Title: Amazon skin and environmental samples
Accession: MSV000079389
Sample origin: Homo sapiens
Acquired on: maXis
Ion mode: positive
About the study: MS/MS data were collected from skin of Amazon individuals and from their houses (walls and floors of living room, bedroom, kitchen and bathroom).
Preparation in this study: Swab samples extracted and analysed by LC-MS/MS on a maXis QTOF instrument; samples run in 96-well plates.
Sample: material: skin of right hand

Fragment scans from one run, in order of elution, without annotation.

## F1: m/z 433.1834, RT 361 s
1) 428.1857  53
2) 413.3431  37
3) 410.1707  57
4) 405.1651  61
5) 387.1482  76
6) 369.1383  92
7) 367.1497  35
8) 351.1336  100
9) 267.1241  34
10) 251.1471  35
11) 247.1088  38
12) 222.9759  39
13) 165.0432  35
14) 161.0678  32

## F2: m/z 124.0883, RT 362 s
1) 124.0879  100
2) 113.0345  56
3) 91.0278  17

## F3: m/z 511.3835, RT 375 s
1) 509.2881  40
2) 467.3675  48
3) 429.3213  48
4) 371.2220  50
5) 273.2483  48
6) 239.2470  50
7) 229.2150  56
8) 185.1861  43
9) 177.1136  46
10) 161.1158  55
11) 133.0852  100
12) 113.0620  40
13) 93.0686  39
14) 89.0599  55

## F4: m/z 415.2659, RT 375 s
1) 415.2658  100
2) 395.3049  9
3) 343.3039  8
4) 303.2398  9
5) 225.8307  9
6) 203.1461  7
7) 183.0768  9
8) 179.1440  7
9) 158.1019  10
10) 157.1460  8
11) 149.1339  7
12) 99.0813  8
13) 97.1025  8
14) 95.0855  7

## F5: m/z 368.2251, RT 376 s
1) 349.2844  9
2) 347.2081  12
3) 346.2133  19
4) 345.2082  40
5) 328.2037  33
6) 327.1993  100
7) 303.1666  10
8) 203.1575  9
9) 199.0426  10
10) 185.0299  15
11) 171.0090  24
12) 159.0096  11
13) 145.0568  9
14) 105.0762  9

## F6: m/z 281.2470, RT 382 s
1) 263.2383  69
2) 237.2205  100
3) 186.1183  56
4) 177.1646  60
5) 175.1461  81
6) 161.1360  81
7) 149.1000  57
8) 147.1185  61
9) 137.0954  63
10) 125.1325  73
11) 119.0843  56
12) 97.1018  99
13) 95.0875  68
14) 83.0873  65

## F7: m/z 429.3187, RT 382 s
1) 429.3166  100
2) 427.3506  11
3) 377.3253  11
4) 371.1637  12
5) 353.3028  12
6) 310.2872  12
7) 283.2490  11
8) 255.1738  10
9) 235.1017  14
10) 205.1259  12
11) 121.1039  12
12) 118.0907  11
13) 115.0834  10
14) 111.1214  12

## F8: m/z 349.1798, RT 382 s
1) 347.2130  100
2) 321.3022  69
3) 313.2111  60
4) 312.7082  63
5) 304.1580  51
6) 285.1593  53
7) 259.0821  64
8) 214.1638  60
9) 189.0343  66
10) 180.0526  75
11) 161.0654  71
12) 151.0933  52
13) 101.0560  67
14) 85.1071  61

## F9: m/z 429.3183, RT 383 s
1) 429.3165  100
2) 411.3231  14
3) 407.7184  16
4) 383.2957  14
5) 336.1369  15
6) 333.2927  14
7) 316.2195  16
8) 311.2930  21
9) 237.2341  14
10) 213.0916  16
11) 209.1373  16
12) 188.0691  14
13) 185.1350  15
14) 147.0895  16

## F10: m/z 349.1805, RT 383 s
1) 334.3061  80
2) 333.2944  93
3) 331.2706  64
4) 329.2402  63
5) 313.1830  60
6) 230.1653  100
7) 223.1322  58
8) 220.1577  69
9) 195.1232  58
10) 163.0825  57
11) 153.1519  83
12) 151.0953  57
13) 133.0866  67
14) 113.0620  64

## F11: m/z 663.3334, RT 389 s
1) 663.3336  100
2) 584.4456  8
3) 583.4394  19
4) 545.3875  11
5) 543.3858  11
6) 511.2781  8
7) 415.2495  9
8) 335.2299  8
9) 321.2467  8
10) 237.0719  8
11) 193.1178  8
12) 145.0209  9
13) 143.0882  8
14) 108.0477  9

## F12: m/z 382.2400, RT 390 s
1) 360.2251  14
2) 359.2235  50
3) 342.2146  24
4) 341.2136  100
5) 332.1974  5
6) 324.3288  13
7) 308.3256  5
8) 199.0401  5
9) 185.0228  8
10) 160.0224  5
11) 159.0118  8
12) 105.0710  5
13) 95.0889  6
14) 91.0544  13
